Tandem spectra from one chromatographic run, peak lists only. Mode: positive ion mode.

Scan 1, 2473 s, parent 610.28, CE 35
m/z,Relative intensity
195.13,175
196.18,52
236.28,64
365.14,57
366.21,125
368.06,98
369.18,99
397.16,606
398.18,999
436.10,82
437.04,139
448.17,671
449.21,971
577.31,55
578.29,372
592.17,52

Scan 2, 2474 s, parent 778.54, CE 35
m/z,Relative intensity
500.11,999
500.77,58
518.51,210
575.49,92

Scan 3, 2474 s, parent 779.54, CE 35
m/z,Relative intensity
441.23,54
477.91,75
500.25,999
501.41,309
503.20,114
518.22,260
519.10,267
519.76,60
595.35,153
650.16,295
743.87,44
760.40,54

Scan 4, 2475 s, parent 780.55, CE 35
m/z,Relative intensity
439.42,48
441.23,132
468.26,50
500.37,999
501.26,515
502.41,467
518.44,484
519.36,512
520.27,96
540.11,89
597.22,45
721.24,268
736.53,45
762.33,56

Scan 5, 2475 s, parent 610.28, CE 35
m/z,Relative intensity
195.09,145
196.08,41
236.18,76
365.34,59
366.21,119
368.22,59
369.28,114
397.22,461
398.25,999
436.26,82
437.26,121
448.26,561
449.30,957
578.23,340
592.33,58

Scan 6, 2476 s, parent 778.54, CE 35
m/z,Relative intensity
478.24,214
500.48,999
502.18,105
518.32,454
595.34,98

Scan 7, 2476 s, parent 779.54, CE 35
m/z,Relative intensity
259.34,56
323.35,68
441.37,60
444.30,63
479.42,122
500.26,860
501.36,217
518.39,999
519.41,152
595.09,168
595.84,122
601.14,52
703.26,58

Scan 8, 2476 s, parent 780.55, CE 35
m/z,Relative intensity
440.74,192
455.20,134
500.41,688
501.69,406
502.40,835
503.38,211
518.34,999
519.34,422
520.68,67
549.07,253
595.46,83
596.57,308
597.60,556
600.28,85
639.36,85
644.93,109
697.52,154
721.54,435

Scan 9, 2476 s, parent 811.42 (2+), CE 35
m/z,Relative intensity
666.25,155
666.95,56
680.25,534
680.89,117
722.73,159
723.47,70
728.05,59
736.78,999
737.43,309
788.27,168
788.92,100
793.58,118
1065.37,51
1066.46,76
1164.53,99
1165.55,179
1166.52,44
1222.59,72

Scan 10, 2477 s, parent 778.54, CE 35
m/z,Relative intensity
240.12,178
478.71,146
479.80,241
500.49,999
502.28,311
518.21,281
585.82,413
738.49,55
761.39,331

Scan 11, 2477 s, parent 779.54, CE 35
m/z,Relative intensity
478.49,108
500.36,792
501.42,282
502.45,62
518.32,999
519.23,372
595.47,183
596.13,187
761.44,50

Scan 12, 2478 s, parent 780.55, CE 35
m/z,Relative intensity
317.38,43
478.06,55
500.23,747
501.22,208
502.39,832
503.43,99
518.28,999
519.33,613
520.34,49
549.76,325
595.28,248
596.20,61
597.33,331
599.22,49
640.89,88
721.42,644

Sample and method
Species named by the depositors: Spinacia oleracea
MS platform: LTQ-FT (Thermo Fisher Scientific)
Sample: tissue: leaf; organism: Spinacia oleracea; cultivar: Kurohaminstarland
Project: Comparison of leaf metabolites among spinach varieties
